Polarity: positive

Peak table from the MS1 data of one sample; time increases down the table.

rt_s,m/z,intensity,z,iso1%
774,267.272,6.3e0,-,-
775,245.881,1.3e1,-,-
775,256.914,1.1e1,-,-
775,176.953,4.1e0,-,-
775,286.842,3.0e0,-,-
776,154.969,1.9e1,-,-
776,124.971,8.1e0,-,-
776,101.629,5.1e0,-,-
777,111.970,1.1e1,-,-
777,110.977,9.1e0,-,-
777,333.203,4.1e0,-,-
778,116.964,9.1e0,-,-
778,272.880,9.1e0,-,-
778,109.517,8.1e0,-,-
779,440.361,1.8e1,-,-
779,528.416,1.5e1,-,-
779,703.549,5.1e0,-,-
779,111.786,4.1e0,-,-
780,512.418,1.5e1,-,-
780,615.483,9.1e0,-,-
780,335.278,9.1e0,-,-
780,100.577,4.1e0,-,-
781,158.961,2.1e1,-,-
781,178.993,1.0e1,-,-
781,498.419,7.1e0,-,-
781,451.365,7.1e0,-,-
783,590.424,1.8e1,-,-
783,100.121,7.9e0,-,-
783,119.958,6.1e0,-,-
784,526.427,1.3e1,-,-
784,570.455,1.3e1,-,-
784,133.979,1.2e1,-,-
784,125.967,9.1e0,-,-
784,124.971,8.1e0,-,-
784,172.988,8.1e0,-,-
784,118.965,6.1e0,-,-
785,153.961,1.6e1,-,-
786,171.153,7.1e0,-,-
786,201.979,6.1e0,-,-
787,102.510,2.0e1,-,-
787,482.833,1.4e1,-,-
787,396.336,1.2e1,-,-
787,124.963,1.2e1,-,-
787,135.978,9.1e0,-,-
787,110.018,9.1e0,-,-
787,111.979,6.1e0,-,-
788,100.962,2.3e1,-,-
788,187.928,1.8e1,-,-
788,702.557,1.0e1,-,-
788,101.158,1.0e1,-,-
788,459.332,4.1e0,-,-
789,440.368,2.2e1,-,-
789,223.994,1.7e1,-,-
789,102.092,6.1e0,-,-
789,330.871,6.1e0,-,-
789,572.450,5.3e0,-,-
791,102.128,1.4e1,-,-
791,133.936,8.1e0,-,-
791,188.990,6.1e0,-,-
791,114.076,5.1e0,-,-
792,215.899,6.1e0,-,-
792,170.099,4.1e0,-,-
793,529.419,7.4e0,-,-
793,105.959,7.1e0,-,-
793,128.029,4.1e0,-,-
794,112.090,7.1e0,-,-
795,293.893,1.9e1,-,-
795,454.376,6.1e0,-,-
796,614.485,2.3e1,-,-
796,291.886,2.2e1,-,-
796,146.980,1.7e1,-,-
796,181.931,1.1e1,-,-
797,102.131,1.5e1,-,-
797,102.009,1.5e1,-,-
797,163.970,7.5e0,-,-
797,128.957,7.1e0,-,-
797,100.148,6.1e0,-,-
798,149.028,1.2e1,-,-
798,572.439,1.0e1,-,-
798,135.976,9.1e0,-,-
798,281.865,8.1e0,-,-
799,484.385,2.0e1,-,-
799,482.407,1.8e1,-,-
799,256.915,1.0e1,-,-
799,100.655,4.0e0,-,-
799,130.970,3.0e0,-,-
800,702.553,1.6e1,-,-
800,133.977,1.5e1,-,-
800,615.498,8.1e0,-,-
801,105.962,8.1e0,-,-
801,281.055,6.1e0,-,-
802,440.358,2.1e1,-,-
802,284.914,1.0e1,-,-
802,102.093,8.1e0,-,-
803,103.963,1.9e1,-,-
803,245.886,1.8e1,-,-
803,111.120,1.7e1,-,-
803,282.277,1.4e1,-,-
803,186.925,8.1e0,-,-
803,441.370,7.1e0,-,-
804,187.923,1.1e1,-,-
804,298.886,6.1e0,-,-
804,182.195,5.1e0,-,-
804,111.630,4.1e0,-,-
805,101.072,2.6e1,-,-
805,241.893,1.1e1,-,-
805,146.959,8.1e0,-,-
805,542.430,7.1e0,-,-
806,142.994,2.5e1,-,-
806,570.462,2.1e1,-,-
806,108.517,1.5e1,-,-
806,185.928,1.4e1,-,-
806,109.515,7.1e0,-,-
807,184.926,1.5e1,-,-
807,834.633,6.1e0,-,-
808,526.440,2.3e1,-,-
808,223.997,1.9e1,-,-
808,165.994,1.2e1,-,-
808,686.540,6.1e0,-,-
809,137.964,1.7e1,-,-
809,149.935,1.4e1,-,-
809,102.009,9.1e0,-,-
809,108.913,5.2e0,-,-
810,484.394,1.8e1,1,33
810,124.966,8.1e0,-,-
810,441.812,7.1e0,-,-
810,267.898,7.1e0,-,-
810,513.414,4.1e0,-,-
811,313.919,1.2e1,-,-
811,114.018,1.1e1,-,-
812,293.885,1.4e1,-,-
812,102.090,8.6e0,-,-
812,135.932,5.1e0,-,-
812,401.291,4.1e0,-,-
813,489.236,6.1e0,-,-
814,659.519,1.5e1,-,-
816,440.361,2.4e1,-,-
816,102.014,8.1e0,-,-
816,153.966,7.6e0,-,-
816,267.901,7.1e0,-,-
816,101.157,6.1e0,-,-
817,102.509,1.8e1,-,-
817,114.962,1.3e1,-,-
817,410.354,9.3e0,-,-
817,171.153,7.1e0,-,-
817,106.905,4.1e0,-,-
818,528.414,1.7e1,-,-
818,113.965,1.5e1,-,-
818,113.520,5.1e0,-,-
818,100.323,4.1e0,-,-
819,110.021,6.1e0,-,-
819,557.450,6.1e0,-,-
820,144.981,2.5e1,-,-
820,113.970,2.3e1,-,-
820,512.420,2.2e1,-,-
820,133.979,1.7e1,-,-
820,149.026,9.5e0,-,-
820,165.990,9.1e0,-,-
820,119.965,7.1e0,-,-
820,100.220,7.1e0,-,-
821,250.865,2.3e1,-,-
821,187.926,1.7e1,-,-
821,241.889,5.1e0,-,-
822,149.940,1.4e1,-,-
822,100.158,1.2e1,-,-
822,183.968,1.0e1,-,-
822,184.929,9.1e0,-,-
822,133.936,7.3e0,-,-
822,103.009,5.1e0,-,-
823,468.396,2.1e1,-,-
823,103.964,1.3e1,-,-
823,267.271,8.4e0,-,-
823,172.987,8.1e0,-,-
823,628.501,7.1e0,-,-
824,156.999,1.0e1,-,-
824,163.970,7.1e0,-,-
824,179.071,7.1e0,-,-
824,554.466,6.1e0,-,-
825,146.986,8.1e0,-,-
825,751.505,5.1e0,-,-
825,119.960,4.1e0,-,-
826,170.099,5.1e0,-,-
827,156.994,1.5e1,-,-
827,114.019,1.1e1,-,-
827,102.095,8.9e0,-,-
827,363.804,5.1e0,-,-
827,116.958,5.1e0,-,-
828,245.885,1.5e1,-,-
828,141.959,1.5e1,-,-
828,153.960,9.1e0,-,-
828,101.231,5.8e0,-,-
829,641.479,9.6e0,-,-
829,102.012,8.8e0,-,-
829,135.929,8.0e0,-,-
829,135.975,7.1e0,-,-
829,101.394,5.5e0,-,-
830,147.940,2.4e1,-,-
830,125.973,1.0e1,-,-
831,571.476,1.8e1,-,-
831,114.966,1.2e1,-,-
831,114.015,1.0e1,-,-
832,181.926,1.0e1,-,-
832,100.092,9.6e0,-,-
832,114.076,5.1e0,-,-
834,250.861,2.3e1,-,-
834,137.966,1.3e1,-,-
834,133.933,7.1e0,-,-
835,553.423,8.4e0,-,-
835,483.838,4.1e0,-,-
835,100.734,3.0e0,-,-
836,187.929,1.5e1,-,-
836,396.340,9.1e0,-,-
836,293.897,8.1e0,-,-
836,109.970,5.1e0,-,-
837,245.882,1.8e1,-,-
837,161.967,1.4e1,-,-
837,485.391,9.6e0,-,-
838,183.966,1.1e1,-,-
838,391.291,1.1e1,-,-
838,110.019,6.8e0,-,-
838,106.906,6.1e0,-,-
839,527.439,2.4e1,-,-
839,146.983,1.3e1,-,-
839,185.925,1.2e1,-,-
839,285.847,4.1e0,-,-
840,149.934,1.6e1,-,-
840,141.960,1.5e1,-,-
840,616.493,1.2e1,-,-
840,421.371,9.7e0,-,-
840,176.959,6.1e0,-,-
840,200.980,3.0e0,-,-
841,114.021,1.0e1,-,-
841,496.425,7.1e0,-,-
841,716.558,6.1e0,-,-
841,119.961,5.1e0,-,-
842,542.420,8.1e0,-,-
842,154.972,7.1e0,-,-
843,703.557,1.9e1,-,-
843,103.963,1.7e1,-,-
843,183.922,4.8e0,-,-
843,455.363,4.1e0,-,-
844,161.973,1.3e1,-,-
844,291.892,1.2e1,-,-
844,333.314,9.1e0,-,-
845,144.988,2.2e1,-,-
845,335.286,1.3e1,-,-
845,184.927,1.3e1,-,-
845,125.970,7.1e0,-,-
845,529.405,5.1e0,-,-
846,641.482,1.1e1,-,-
846,102.093,7.9e0,-,-
846,410.345,7.1e0,-,-
846,100.084,6.1e0,-,-
847,256.906,8.1e0,-,-
847,133.977,7.1e0,-,-
848,158.965,1.2e1,-,-
848,137.968,8.1e0,-,-
848,124.966,7.1e0,-,-
849,377.330,1.2e1,-,-
849,109.515,8.1e0,-,-
850,223.991,1.6e1,-,-
850,379.307,1.2e1,-,-
851,440.356,2.5e1,-,-
851,542.425,6.5e0,-,-
851,199.185,5.1e0,-,-
851,135.931,4.1e0,-,-
852,185.926,1.3e1,-,-
852,485.389,1.1e1,-,-
852,401.277,5.1e0,-,-
853,153.128,8.1e0,-,-
853,114.954,5.1e0,-,-
854,223.997,1.3e1,-,-
854,106.910,9.1e0,-,-
855,172.992,7.1e0,-,-
855,119.961,6.1e0,-,-
856,438.382,2.3e1,-,-
857,102.012,8.9e0,-,-
858,146.988,9.1e0,-,-
858,133.931,7.1e0,-,-
858,459.808,7.1e0,-,-
859,614.495,2.5e1,-,-
859,146.984,1.6e1,-,-
859,572.435,1.5e1,-,-
859,659.526,1.2e1,-,-
859,102.093,1.2e1,-,-
859,103.957,1.1e1,-,-
859,512.416,1.1e1,-,-
859,114.961,9.0e0,-,-
859,114.017,8.1e0,-,-
859,170.097,6.1e0,-,-
860,421.350,1.1e1,-,-
860,114.075,6.1e0,-,-
860,953.629,5.1e0,-,-
860,673.525,3.0e0,-,-
861,396.330,1.8e1,-,-
861,223.991,1.3e1,-,-
861,184.925,8.1e0,-,-
862,102.509,1.2e1,-,-
862,108.912,6.1e0,-,-
863,117.965,2.1e1,-,-
863,283.264,1.5e1,-,-
863,466.410,1.2e1,-,-
863,410.352,9.1e0,-,-
863,297.081,8.1e0,-,-
863,110.018,7.1e0,-,-
864,369.184,1.3e1,-,-
864,352.315,8.1e0,-,-
864,285.861,4.1e0,-,-
865,367.197,2.5e1,-,-
865,281.055,1.0e1,-,-
866,338.340,1.4e1,-,-
867,147.935,2.1e1,-,-
867,158.971,1.1e1,-,-
867,171.151,7.1e0,-,-
868,113.020,2.2e1,-,-
868,184.930,1.1e1,-,-
869,101.971,2.5e1,-,-
869,113.966,1.3e1,-,-
869,241.888,9.6e0,-,-
869,452.414,9.1e0,-,-
869,128.033,7.1e0,-,-
870,142.993,2.1e1,-,-
870,715.214,9.9e0,-,-
871,245.887,1.9e1,-,-
871,147.933,1.8e1,-,-
871,156.997,1.2e1,-,-
871,283.266,1.0e1,-,-
872,149.027,1.4e1,-,-
872,244.886,1.0e1,-,-
872,133.932,7.1e0,-,-
873,137.967,1.1e1,-,-
874,424.374,1.4e1,-,-
874,421.357,1.1e1,-,-
874,531.379,7.1e0,-,-
874,401.304,4.1e0,-,-
875,482.402,2.3e1,-,-
875,702.534,1.8e1,-,-
875,103.958,1.6e1,-,-
875,114.958,9.1e0,-,-
875,281.249,6.1e0,-,-
876,186.979,2.0e1,-,-
876,454.379,1.4e1,-,-
876,482.829,1.3e1,-,-
876,556.446,1.1e1,-,-
876,217.110,6.1e0,-,-
877,616.472,1.2e1,-,-
877,161.973,1.0e1,-,-
878,245.881,1.8e1,-,-
878,117.962,1.5e1,-,-
878,291.254,9.1e0,-,-
878,313.909,9.1e0,-,-
879,468.387,2.2e1,-,-
879,100.961,1.6e1,-,-
879,380.339,1.0e1,-,-
879,153.130,8.1e0,-,-
880,410.348,1.2e1,-,-
880,703.551,1.2e1,-,-
880,133.934,1.0e1,-,-
881,102.093,1.4e1,-,-
881,172.990,9.1e0,-,-
882,147.937,2.4e1,-,-
884,354.340,2.0e1,-,-
885,141.986,1.8e1,-,-
886,186.985,1.6e1,-,-
887,440.359,2.6e1,-,-
888,116.969,4.1e0,-,-
889,146.982,1.5e1,-,-
889,496.426,1.4e1,-,-
889,284.914,1.0e1,-,-
889,183.965,6.1e0,-,-
890,149.937,2.5e1,-,-
890,615.481,1.2e1,-,-
890,149.022,1.1e1,-,-
890,124.968,6.1e0,-,-
891,659.518,1.1e1,-,-
892,283.275,2.2e1,-,-
892,112.521,2.1e1,-,-
892,571.462,1.2e1,-,-
892,715.197,5.1e0,-,-
893,424.360,1.4e1,-,-
893,338.349,7.7e0,-,-
893,179.069,6.1e0,-,-
893,597.438,5.1e0,-,-
894,102.130,2.4e1,-,-
894,586.450,1.2e1,-,-
894,483.431,1.0e1,-,-
894,128.030,6.1e0,-,-
895,528.414,2.4e1,-,-
895,482.408,2.4e1,-,-
895,101.964,1.7e1,-,-
896,482.836,1.7e1,-,-
896,487.369,8.1e0,-,-
897,149.025,1.9e1,-,-
898,102.006,7.0e0,-,-
898,381.340,4.1e0,-,-
898,114.077,4.1e0,-,-
899,468.384,1.8e1,-,-
899,542.425,1.3e1,-,-
899,379.304,1.1e1,-,-
899,313.923,8.1e0,-,-
